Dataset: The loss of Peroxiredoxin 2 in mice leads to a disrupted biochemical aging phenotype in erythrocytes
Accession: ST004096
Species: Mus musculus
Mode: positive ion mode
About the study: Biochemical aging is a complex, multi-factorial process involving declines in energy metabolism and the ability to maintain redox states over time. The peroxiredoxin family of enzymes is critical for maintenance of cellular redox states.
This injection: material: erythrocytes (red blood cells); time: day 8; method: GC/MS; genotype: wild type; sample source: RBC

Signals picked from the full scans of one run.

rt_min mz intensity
9.42 100.2 6.8e4
9.42 217.2 6.6e4
9.42 155.3 2.0e5
9.42 74.1 1.7e5
9.42 72.1 1.5e5
9.42 157.1 1.1e5
9.42 206.0 8.9e4
9.43 83.1 7.2e4
9.45 281.1 1.0e5
9.45 69.1 6.0e4
9.46 260.3 1.9e5
9.46 128.3 1.3e5
9.46 261.3 9.7e4
9.46 217.2 8.9e4
9.46 146.0 7.8e4
9.46 54.8 7.0e4
9.47 55.1 7.7e4
9.47 130.9 6.4e4
9.47 115.1 6.2e4
9.47 299.3 6.2e4
9.47 59.1 5.9e4
9.47 209.1 9.9e4
9.47 129.1 8.1e4
9.48 191.1 1.0e5
9.48 76.0 8.0e4
9.50 299.2 1.1e5
9.50 128.6 9.3e4
9.50 146.5 1.0e5
9.52 204.8 7.0e4
9.52 96.1 7.8e4
9.52 69.1 6.7e4
9.56 133.1 2.1e5
9.56 344.3 8.6e4
9.56 329.3 7.9e4
9.56 211.2 2.0e5
9.56 149.1 1.9e5
9.56 319.2 1.8e5
9.56 200.3 1.8e5
9.56 225.6 1.6e5
9.56 139.1 1.6e5
9.56 130.9 1.5e5
9.56 301.3 1.4e5
9.56 113.1 9.8e4
9.56 115.1 9.2e4
9.56 190.3 9.1e4
9.56 230.2 8.5e4
9.56 145.1 8.0e4
9.56 345.3 7.7e4
9.56 215.3 7.7e4
9.56 346.1 7.7e4
9.56 210.7 7.7e4
9.56 125.4 6.7e4
9.56 212.1 6.3e4
9.57 188.2 2.7e5
9.57 202.3 1.7e5
9.57 218.2 1.5e5
9.57 130.1 1.4e5
9.57 201.5 1.4e5
9.57 225.1 1.3e5
9.57 59.1 1.2e5
9.57 127.1 1.2e5
9.57 100.1 9.3e4
9.57 112.2 9.2e4
9.57 281.1 9.2e4
9.57 114.0 8.8e4
9.57 209.0 8.5e4
9.57 316.0 8.5e4
9.57 69.0 8.0e4
9.57 189.2 7.9e4
9.57 260.2 7.5e4
9.57 154.0 6.4e4
9.57 302.3 5.9e4
9.57 191.0 1.2e5
9.57 132.2 9.2e4
9.57 131.3 7.7e4
9.58 96.0 6.3e4
9.60 206.5 1.1e5
9.63 59.1 9.3e4
9.63 117.2 7.3e4
9.63 218.1 2.1e5
9.63 191.1 1.4e5
9.63 133.0 1.2e5
9.63 281.2 9.7e4
9.63 128.2 9.0e4
9.63 305.7 7.0e4
9.63 306.2 6.8e4
9.63 116.9 6.2e4
9.64 103.0 1.5e5
9.64 72.1 1.3e5
9.64 231.1 5.9e4
9.64 116.2 1.0e5
9.64 101.0 7.6e4
9.64 145.7 7.4e4
9.65 75.9 7.6e4
9.65 76.1 6.5e4
9.67 96.1 7.5e4
9.72 143.9 2.6e5
9.72 159.1 2.4e5
9.72 185.2 2.3e5
9.72 68.1 1.9e5
9.72 286.3 1.8e5
9.72 200.9 1.8e5
9.72 266.9 1.5e5
9.72 257.3 1.4e5
9.72 111.3 1.3e5
9.72 157.2 1.2e5
9.72 121.2 9.8e4
9.72 285.2 6.7e4
9.72 70.1 2.7e5
9.72 171.2 2.4e5
9.72 187.2 1.9e5
9.72 96.1 1.9e5
9.72 99.1 1.8e5
9.72 114.3 1.7e5
9.72 79.1 1.5e5
9.72 93.0 1.4e5
9.72 53.2 1.4e5
9.72 85.1 1.4e5
9.72 266.3 1.3e5
9.72 86.2 1.3e5
9.72 66.2 1.3e5
9.72 109.1 1.2e5
9.72 142.3 1.1e5
9.72 60.2 1.1e5
9.72 87.2 1.1e5
9.72 112.2 1.0e5
9.72 91.2 9.6e4
9.72 267.4 9.3e4
9.72 241.4 9.1e4
9.72 226.1 8.8e4
9.72 215.2 8.8e4
9.72 172.2 8.5e4
9.72 80.1 8.4e4
9.72 126.6 8.1e4
9.72 94.2 7.4e4
9.72 81.9 6.9e4
9.72 90.3 6.9e4
9.72 62.1 6.7e4
9.72 141.4 6.6e4
9.72 107.2 6.3e4
9.72 167.2 6.2e4
9.72 108.1 6.1e4
9.72 188.2 6.1e4
9.73 208.2 1.5e5
9.73 89.2 9.2e4
9.73 199.3 6.2e4
9.73 264.3 6.0e4
9.74 301.2 1.1e5
9.74 356.5 7.3e4
9.74 300.2 2.5e5
9.74 315.2 2.0e5
9.74 101.1 1.4e5
9.74 103.1 1.3e5
9.74 211.2 1.2e5
9.74 218.2 1.1e5
9.74 148.1 1.0e5
9.74 387.3 7.4e4
9.74 102.0 6.9e4
9.74 210.4 6.6e4
9.74 370.2 6.5e4
9.75 298.2 1.2e5
9.75 256.2 9.6e4
9.75 149.2 8.6e4
9.75 313.9 7.9e4
9.75 221.2 7.0e4
9.75 285.0 6.3e4
9.76 209.1 1.1e5
9.77 96.0 9.2e4
9.78 206.4 1.0e5
9.79 129.1 9.2e4
9.79 218.2 1.2e5
9.79 219.2 7.5e4
9.80 216.5 1.2e5
9.81 71.9 9.4e4
9.81 341.1 8.2e4
9.81 221.2 8.1e4
9.81 129.2 7.9e4
9.83 255.1 1.4e5
9.83 191.2 1.2e5
9.83 269.1 9.5e4
9.83 119.0 8.4e4
9.83 254.1 2.1e5
9.83 331.2 1.7e5
9.83 154.2 1.1e5
9.83 195.1 6.6e4
9.83 91.1 6.5e4
9.84 252.2 1.1e5
9.84 191.0 1.1e5
9.84 149.1 9.9e4
9.84 145.2 6.0e4
9.84 245.2 1.7e5
9.84 131.1 1.3e5
9.84 133.2 1.3e5
9.84 128.2 1.2e5
9.84 148.1 9.3e4
9.84 144.7 7.8e4
9.84 203.2 7.2e4
9.84 96.0 7.2e4
9.84 116.1 6.6e4
9.84 114.1 6.0e4
9.85 74.1 1.9e5
9.85 209.1 9.7e4
9.85 146.2 8.7e4
9.85 246.2 8.5e4
9.85 227.2 7.3e4
9.85 126.1 7.0e4
9.85 218.2 6.2e4
9.85 299.1 2.6e5
9.85 315.1 1.4e5
9.85 217.2 6.2e4
9.85 72.2 1.6e5
9.85 145.5 6.2e4
9.87 128.9 6.8e4
9.88 132.9 1.1e5
9.88 281.2 9.3e4
9.88 316.2 6.0e4
9.91 96.3 6.0e4
9.92 221.2 6.7e4
9.98 312.2 1.6e5
9.98 209.1 1.0e5
9.98 237.0 7.2e4
9.99 206.7 1.7e5
10.01 69.1 8.0e4
10.02 386.6 8.7e4
10.02 356.3 8.1e4
10.03 341.1 1.4e5
10.03 388.0 1.0e5
10.03 135.2 8.1e4
10.03 189.3 7.5e4
10.03 297.2 7.5e4
10.03 158.1 6.3e4
10.03 160.8 6.1e4
10.03 194.0 5.9e4
10.03 298.2 2.7e5
10.03 117.1 2.4e5
10.03 222.9 1.9e5
10.03 214.2 1.8e5
10.03 143.1 1.6e5
10.03 144.1 1.5e5
10.03 55.1 1.4e5
10.03 134.0 1.4e5
10.03 118.1 1.3e5
10.03 193.1 1.3e5
10.03 196.1 1.2e5
10.03 238.2 1.2e5
10.03 389.1 1.2e5
10.03 459.1 1.2e5
10.03 98.3 1.0e5
10.03 209.1 9.9e4
10.03 192.2 9.6e4
10.03 285.2 9.5e4
10.03 195.2 9.0e4
10.03 137.1 8.0e4
10.03 314.1 7.9e4
10.03 284.5 7.5e4
10.03 313.3 7.4e4
10.03 66.1 7.0e4
10.03 231.0 6.9e4
10.03 134.9 6.8e4
10.03 198.1 6.4e4
10.03 67.0 6.3e4
10.03 188.2 6.2e4
10.03 165.1 6.2e4
10.03 177.1 6.1e4
10.03 77.0 2.8e5
10.03 116.1 2.7e5
10.03 203.1 2.6e5
10.03 191.2 2.5e5
10.03 224.3 2.4e5
10.03 145.2 2.3e5
10.03 91.1 2.1e5
10.03 160.0 2.1e5
10.03 86.2 2.0e5
10.03 102.1 2.0e5
10.03 115.0 1.9e5
10.03 176.1 1.8e5
10.03 124.2 1.4e5
10.03 174.1 1.4e5
10.03 70.0 1.4e5
10.03 215.0 1.3e5
10.03 57.1 1.3e5
10.03 129.1 1.3e5
10.03 159.2 1.3e5
10.03 169.1 1.2e5
10.03 119.2 1.2e5
10.03 175.1 1.2e5
10.03 61.1 1.2e5
10.03 204.1 1.2e5
10.03 128.2 1.2e5
10.03 222.1 1.0e5
10.03 56.1 9.9e4
10.03 92.9 9.8e4
10.03 63.0 9.7e4
10.03 69.1 9.5e4
10.03 65.1 8.7e4
10.03 240.3 8.0e4
10.03 202.1 7.7e4
10.03 60.1 7.7e4
10.03 138.3 7.2e4
10.03 205.1 7.2e4
10.03 96.8 6.4e4
10.03 595.2 6.1e4
10.04 84.1 1.1e5
10.04 163.0 9.5e4
10.04 161.2 6.8e4
10.06 208.2 1.4e5
10.07 265.1 2.0e5
10.07 280.2 1.0e5
10.08 281.2 1.0e5
10.08 193.1 6.1e4
10.08 77.4 6.9e4
10.11 257.3 1.7e5
10.11 119.1 6.7e4
10.11 241.1 1.8e5
10.11 229.3 1.2e5
10.11 204.2 8.7e4
10.11 271.2 7.2e4
10.11 76.1 6.7e4
10.11 256.1 6.4e4
10.11 273.2 6.3e4
10.12 74.1 1.2e5
10.12 95.9 7.5e4
10.12 100.1 6.1e4
10.12 174.2 1.8e5
10.12 200.1 5.9e4
10.12 146.3 1.0e5
10.14 96.2 6.6e4
10.14 149.2 6.0e4
10.16 69.1 6.4e4
10.17 206.7 1.8e5
10.17 157.2 7.9e4
10.17 149.2 7.1e4
10.17 142.2 6.7e4
10.18 96.1 9.0e4
10.19 209.1 6.6e4
10.21 74.1 7.4e4
10.21 193.1 6.2e4
10.22 146.5 1.1e5
10.23 72.3 7.5e4
10.25 146.1 5.9e4
10.27 206.6 1.8e5
10.29 96.1 7.8e4
10.30 221.1 9.1e4
10.31 191.2 9.2e4
10.32 209.2 1.2e5
10.32 72.4 1.1e5
10.32 206.1 6.1e4
10.33 74.2 1.5e5
10.33 217.2 1.0e5
10.33 131.1 6.0e4
10.33 117.3 1.2e5
10.33 129.1 8.3e4
10.33 69.1 7.3e4
10.34 285.3 1.3e5
10.34 117.1 1.2e5
10.34 133.1 8.0e4
10.34 132.2 6.2e4
10.34 145.2 6.2e4
10.36 66.1 6.5e4
10.40 76.2 7.2e4
10.40 192.4 6.8e4
10.41 327.1 2.1e5
10.41 405.2 1.1e5
10.41 253.0 7.9e4
10.41 146.3 7.2e4
10.42 156.1 6.4e4
10.42 77.8 6.3e4
10.42 69.1 6.3e4
10.43 92.9 6.4e4
10.44 206.3 9.9e4
10.45 149.1 1.5e5
10.45 191.1 9.5e4
10.46 264.3 7.3e4
10.47 133.1 1.2e5
10.48 146.7 1.2e5
10.49 206.7 1.6e5
10.50 281.1 1.0e5
10.50 193.1 5.9e4
10.51 188.2 1.9e5
10.51 189.0 7.1e4
10.51 72.1 1.5e5
10.51 518.4 1.5e5
10.51 428.4 1.1e5
10.51 174.1 7.0e4
10.51 100.1 6.1e4
10.52 148.1 8.2e4
10.52 133.2 6.0e4
10.52 66.0 7.5e4
10.52 208.1 1.5e5
10.53 77.2 1.1e5
10.54 149.1 6.3e4
10.55 96.0 8.7e4
10.56 204.2 8.1e4
10.56 156.2 7.5e4
10.57 205.3 6.6e4
10.57 96.5 6.1e4
10.59 146.7 2.0e5
10.60 106.0 6.7e4
10.60 119.1 1.5e5
10.60 245.5 8.8e4
